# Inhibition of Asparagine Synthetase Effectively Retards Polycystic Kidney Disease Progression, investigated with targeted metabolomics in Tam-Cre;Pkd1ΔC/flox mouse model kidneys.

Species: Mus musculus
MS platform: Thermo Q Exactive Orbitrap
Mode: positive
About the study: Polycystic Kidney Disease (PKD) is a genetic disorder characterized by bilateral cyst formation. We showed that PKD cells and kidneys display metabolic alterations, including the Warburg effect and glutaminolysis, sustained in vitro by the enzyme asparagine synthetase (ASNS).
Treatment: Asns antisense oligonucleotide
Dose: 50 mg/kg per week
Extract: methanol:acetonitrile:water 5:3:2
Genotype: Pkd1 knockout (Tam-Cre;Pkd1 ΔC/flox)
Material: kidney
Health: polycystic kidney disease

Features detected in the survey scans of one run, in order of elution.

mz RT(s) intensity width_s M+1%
173.957 234 1.5e5 3 -
289.649 234 1.2e5 2 -
149.940 234 2.5e5 3 -
215.980 234 1.9e5 3 -
98.016 234 5.1e5 5 -
301.886 234 1.6e5 2 -
157.006 234 1.5e5 11 -
106.022 234 1.3e5 3 -
299.913 235 4.3e5 3 -
188.000 235 3.6e5 8 -
280.915 235 3.5e5 2 -
160.970 235 2.0e5 11 -
115.527 235 2.0e5 4 -
174.957 235 1.5e5 1 -
311.163 235 1.0e5 2 -
105.520 235 1.4e6 4 -
149.988 235 1.1e6 5 -
199.975 235 1.1e6 4 -
142.962 235 8.4e5 7 -
241.884 235 7.5e5 3 -
137.988 235 7.4e5 12 -
878.751 235 4.3e5 2 -
129.979 235 4.1e5 4 -
129.536 235 4.0e5 6 -
67.996 235 3.0e5 6 -
143.959 235 2.7e5 3 -
114.961 235 1.9e5 9 -
78.999 235 1.4e5 2 -
117.028 235 1.1e6 2 -
172.006 235 9.5e5 10 -
224.012 235 7.4e5 13 -
131.035 235 6.9e5 3 -
142.959 235 5.4e5 8 -
155.987 235 3.7e5 2 -
277.860 235 3.4e5 5 -
169.977 235 3.1e5 9 -
799.048 235 2.9e5 3 -
72.937 235 2.7e5 2 -
77.001 235 2.5e5 8 -
303.884 235 1.9e5 4 -
69.495 235 1.8e5 5 -
878.451 235 1.6e5 3 -
124.087 235 1.4e5 2 -
150.988 235 1.2e5 2 -
78.500 235 1.2e5 5 -
119.029 235 8.1e5 10 -
99.514 235 5.7e5 3 -
96.961 235 2.8e5 5 -
249.593 235 2.4e5 4 -
130.036 235 1.7e5 2 -
145.986 235 1.4e5 9 -
163.984 236 4.0e5 4 -
125.536 236 3.8e5 7 -
199.029 236 2.7e5 5 -
140.981 236 2.1e5 6 -
327.919 236 2.0e5 11 -
196.017 236 7.9e5 12 -
107.020 236 7.0e5 6 -
100.014 236 3.1e5 2 -
119.025 236 2.8e5 11 -
143.959 236 2.4e5 1 -
193.504 236 1.8e5 6 -
252.401 236 1.7e5 6 -
130.979 236 1.5e5 6 -
161.995 236 1.1e5 4 -
99.011 236 1.4e6 9 -
183.986 236 1.2e6 9 -
114.964 236 9.5e5 11 -
90.005 236 8.7e5 9 -
200.000 236 8.4e5 9 -
119.523 236 8.1e5 6 -
326.920 236 6.7e5 6 -
286.892 236 3.7e5 4 -
169.006 236 3.2e5 7 -
878.851 236 3.0e5 3 -
300.920 236 2.7e5 7 -
113.518 236 2.2e5 9 -
69.495 236 2.0e5 3 -
116.071 236 1.8e5 4 -
173.001 236 1.7e5 4 -
139.963 237 1.4e6 9 -
105.520 237 1.3e6 2 -
109.524 237 1.2e6 11 -
149.988 237 9.2e5 2 -
114.967 237 9.0e5 8 -
112.967 237 5.2e5 7 -
131.035 237 5.1e5 3 -
259.894 237 4.9e5 5 -
127.979 237 4.1e5 8 -
160.964 237 2.9e5 8 -
197.001 237 2.3e5 6 -
121.966 237 2.0e5 7 -
270.106 237 1.3e5 2 -
285.894 237 9.6e5 6 -
157.974 237 4.7e5 8 -
89.011 237 3.7e5 11 -
505.749 237 2.3e5 4 -
234.459 237 2.2e5 8 -
155.974 237 2.1e5 7 -
119.536 237 2.1e5 3 -
143.997 237 1.7e5 6 -
173.985 237 1.4e5 7 -
331.915 237 1.3e5 3 -
201.991 237 7.7e5 9 -
99.010 237 6.7e5 5 -
359.819 237 4.3e5 6 -
271.917 237 4.2e5 2 -
272.914 237 3.6e5 4 -
111.530 237 3.4e5 9 -
329.919 237 3.3e5 7 -
83.536 237 2.3e5 5 -
303.904 237 2.2e5 5 -
193.989 237 2.1e5 7 -
177.980 237 2.0e5 5 -
153.998 237 1.6e5 6 -
143.963 237 1.5e5 5 -
115.979 237 1.4e5 7 -
145.990 237 1.4e5 1 -
129.524 237 1.2e5 5 -
200.996 237 1.1e6 13 -
213.946 237 6.6e5 6 -
273.097 237 1.2e5 2 -
87.004 238 1.2e6 9 -
143.959 238 4.4e5 2 -
113.029 238 4.3e5 2 -
97.969 238 4.0e5 4 -
203.081 238 3.9e5 10 -
203.085 238 3.8e5 5 -
798.956 238 2.7e5 4 -
78.500 238 2.0e5 7 -
89.003 238 1.9e5 5 -
199.949 238 1.9e5 4 -
441.188 238 1.7e5 8 -
336.803 238 1.2e5 2 -
101.071 238 1.1e5 2 -
117.530 238 5.6e5 9 -
108.023 238 4.8e5 5 -
183.982 238 4.1e5 9 -
100.014 238 4.0e5 3 -
288.892 238 3.0e5 6 -
100.932 238 2.1e5 9 -
99.055 238 1.9e5 3 -
330.163 238 1.6e5 2 -
119.957 238 1.1e5 5 -
178.975 238 1.1e5 2 -
92.014 238 8.7e4 5 -
107.518 238 4.0e5 4 -
287.633 238 3.7e5 4 -
520.340 238 1.7e5 2 -
364.798 238 1.6e5 5 -
118.016 238 1.3e5 3 -
170.985 238 1.1e5 11 -
81.053 238 9.5e4 1 -
105.520 238 1.2e6 4 -
112.520 238 7.5e5 4 -
107.020 238 6.3e5 1 -
246.862 238 3.8e5 6 -
143.959 238 3.3e5 3 -
78.999 238 2.2e5 2 -
226.966 238 1.7e5 3 -
109.515 238 1.6e5 3 -
150.988 238 1.2e5 5 -
69.994 238 1.2e5 2 -
111.522 239 1.4e6 2 -
98.014 239 1.4e6 3 13
181.996 239 4.6e5 6 -
247.943 239 2.9e5 7 -
138.980 239 2.7e5 4 -
108.518 239 2.1e5 2 -
290.913 239 1.5e5 4 -
124.978 239 1.4e5 11 -
233.470 239 1.3e5 9 -
193.999 239 1.2e5 2 -
149.988 239 9.4e5 2 -
108.015 239 7.9e5 9 -
878.651 239 2.4e5 3 -
305.998 239 2.2e5 5 -
96.011 239 2.2e5 2 -
158.993 239 2.0e5 4 -
140.951 239 1.6e5 5 -
143.981 239 1.3e5 6 -
98.016 239 3.9e5 4 -
91.028 239 1.6e5 3 -
144.066 239 1.5e5 4 -
133.530 239 1.2e5 2 -
93.004 239 1.1e5 8 -
154.997 239 1.1e5 3 -
131.534 240 1.6e6 3 -
115.964 240 1.4e6 14 -
113.029 240 3.5e5 2 -
172.991 240 2.0e5 5 -
224.992 240 1.3e5 5 -
70.013 240 1.3e5 6 -
138.480 240 1.0e6 5 -
74.096 240 3.7e5 18 -
111.023 240 3.5e5 1 -
131.035 240 2.9e5 3 -
456.168 240 2.0e5 12 -
224.465 240 1.8e5 3 -
169.658 240 1.8e5 2 -
157.988 240 1.5e5 19 -
177.004 240 1.0e5 4 -
270.106 240 9.3e4 3 -
345.931 240 7.8e4 2 -
90.507 240 1.7e6 2 -
99.515 240 1.8e5 3 -
235.960 240 1.3e5 6 -
130.050 240 8.6e4 2 -
115.527 240 1.6e5 4 -
94.547 240 9.7e4 8 -
128.904 240 8.8e4 2 -
98.014 241 1.0e6 2 12
329.919 241 2.1e5 3 -
247.468 241 1.9e5 6 -
318.792 241 1.0e5 5 -
191.001 241 2.1e5 8 -
154.995 241 1.9e5 6 -
119.536 241 1.2e5 4 -
78.500 241 1.2e5 2 -
145.990 241 7.7e4 7 -
201.976 241 1.6e5 1 -
251.929 241 1.3e5 5 -
140.951 241 1.2e5 4 -
101.012 241 9.9e4 3 -
158.003 241 1.1e6 18 -
411.020 241 2.6e5 6 -
102.509 241 9.9e4 5 -
170.488 241 7.3e4 2 -
149.988 242 5.4e5 5 -
100.014 242 2.7e5 11 -
404.816 242 1.4e5 9 -
69.495 242 1.3e5 2 -
563.555 242 1.2e5 6 -
139.480 242 8.2e4 3 -
295.871 242 7.8e4 6 -
98.016 242 3.2e5 2 -
182.496 242 1.4e5 5 -
175.480 242 7.3e4 2 -
182.981 242 2.2e5 1 -
133.975 242 1.8e5 6 -
120.026 242 1.4e5 3 -
336.803 242 7.7e4 4 -
155.987 243 1.5e5 3 -
217.961 243 1.0e5 2 -
238.463 243 9.7e4 4 -
331.915 243 8.9e4 4 -
90.507 243 1.4e6 2 -
109.516 243 1.2e5 3 -
103.956 243 8.5e4 6 -
107.020 243 3.6e5 1 -
182.990 243 1.3e5 5 -
96.011 243 1.1e5 2 -
120.526 243 8.2e4 5 -
90.507 244 1.0e6 2 -
116.524 244 7.6e5 5 -
147.971 244 3.5e5 11 -
96.961 244 1.9e5 1 -
249.957 244 1.2e5 2 -
162.998 244 9.4e4 2 -
313.929 244 7.8e4 3 -
184.985 244 1.4e6 1 -
131.534 244 7.6e5 5 -
149.940 244 9.0e4 7 -
178.975 244 8.7e4 4 -
261.465 244 8.6e4 3 -
283.910 244 8.1e4 4 -
200.991 244 7.6e4 4 -
78.999 244 9.3e4 5 -
123.964 244 6.9e4 6 -
98.016 244 2.7e5 3 -
156.976 244 1.7e5 9 -
182.981 244 9.5e4 3 -
104.542 244 8.1e4 7 -
96.011 245 1.1e5 4 -
90.507 245 1.2e6 2 -
184.986 245 1.5e6 3 -
201.976 245 7.7e4 13 -
186.956 245 1.2e6 5 -
102.034 246 1.7e6 5 -
217.998 246 1.0e5 16 -
163.990 246 7.7e4 2 -
168.484 246 1.3e5 7 -
99.515 246 1.0e5 2 -
154.986 246 9.1e4 2 -
143.082 246 7.3e4 3 -
115.964 246 8.0e5 12 -
72.937 246 1.1e5 2 -
288.892 246 7.6e4 8 -
112.528 247 1.6e6 5 -
199.988 247 1.7e6 19 -
77.999 247 1.4e6 1 -
90.507 247 1.0e6 1 -
304.892 247 4.1e5 15 -
276.897 247 3.2e5 15 -
113.961 247 1.2e5 5 -
172.996 247 7.0e4 5 -
258.886 247 9.6e4 5 -
169.998 247 8.7e4 17 -
131.035 247 7.9e4 2 -
111.023 247 1.6e5 6 -
155.987 247 9.9e4 4 -
78.500 247 8.0e4 3 -
114.961 247 7.3e4 4 -
176.972 248 9.1e5 6 -
105.520 248 5.5e5 8 -
113.029 248 1.4e5 1 -
199.975 248 9.7e4 7 -
119.517 248 8.0e4 9 -
131.035 248 7.2e4 1 -
90.507 249 7.8e5 1 -
89.509 249 2.0e5 4 -
186.956 249 1.5e6 4 -
108.518 249 1.1e5 2 -
176.972 249 9.6e5 3 -
197.993 249 1.2e5 14 -
88.509 250 1.5e6 2 -
184.986 250 9.8e5 1 -
227.983 250 2.5e5 14 -
143.959 250 1.1e5 6 -
154.979 250 8.2e4 5 -
191.962 250 7.5e4 14 -
171.993 250 1.2e6 17 -
186.956 250 1.5e6 3 -
91.505 250 3.6e5 4 -
190.993 250 7.5e4 18 -
182.980 250 6.9e4 3 -
159.969 251 1.6e6 2 -
102.034 251 1.4e6 4 -
112.528 251 1.1e6 3 -
148.977 251 4.6e5 19 -
107.020 251 2.1e5 2 -
118.528 251 1.5e6 2 -
158.003 251 7.5e5 1 -
111.522 251 6.0e5 3 -
101.012 251 1.1e5 3 -
200.991 251 9.9e4 14 -
91.006 252 1.4e5 6 -
110.023 252 2.5e5 3 -
187.960 252 7.1e4 9 -
113.029 252 1.1e5 3 -
90.009 253 1.2e6 9 -
176.972 253 9.0e5 4 -
91.505 253 3.2e5 2 -
114.972 253 2.6e5 13 -
98.016 253 1.2e5 1 -
158.003 253 7.0e5 5 -
294.863 253 1.1e5 13 -
88.509 253 1.1e6 3 -
162.998 254 1.6e5 21 -
90.507 254 9.1e5 6 -
77.999 254 8.9e5 2 -
102.034 254 1.1e6 2 -
111.522 254 4.1e5 11 -
91.505 254 2.8e5 5 -
98.016 254 1.1e5 6 -
85.076 255 8.3e4 10 -
107.020 255 1.7e5 11 -
109.023 255 1.2e6 6 5
172.956 255 6.7e5 10 -
185.963 255 8.0e4 5 -
181.996 255 7.0e4 4 -
88.509 256 9.2e5 9 -
97.515 256 1.6e6 10 -
186.956 256 1.2e6 2 -
176.972 257 8.7e5 4 -
77.999 257 8.0e5 2 -
112.520 258 1.6e5 2 -
102.034 258 9.8e5 4 -
77.999 258 6.2e5 2 -
159.969 258 1.1e6 4 -
112.528 258 7.1e5 2 -
119.029 259 9.8e4 4 -
113.029 259 7.1e4 1 -
68.993 260 4.5e5 5 -
156.991 260 2.9e5 9 -
112.520 260 1.1e5 2 -
100.510 261 8.6e5 1 -
112.018 261 1.3e6 4 -
159.969 261 9.1e5 6 -
112.528 261 6.2e5 1 -
77.999 261 6.1e5 14 -
90.507 261 5.9e5 38 -
234.947 261 1.2e5 23 -
102.034 261 7.0e5 2 -
176.972 262 8.0e5 4 3
158.003 262 6.1e5 6 -
102.034 262 6.0e5 5 -
112.018 264 9.2e5 1 -
176.972 264 7.3e5 1 -
115.964 264 3.2e5 4 -
112.528 265 5.0e5 4 -
112.520 266 8.5e4 2 -
158.003 267 6.0e5 4 -
107.020 267 1.0e5 8 -
68.993 268 2.4e5 10 -
97.515 268 8.4e5 7 -
158.003 269 5.8e5 6 -
112.520 269 7.7e4 3 -
99.512 273 1.7e6 1 -
148.977 273 4.3e5 13 -
99.512 277 1.7e6 1 -
110.020 287 1.5e6 2 -
110.020 289 1.6e6 10 -
186.956 289 1.5e6 30 -
99.014 296 3.9e5 2 -
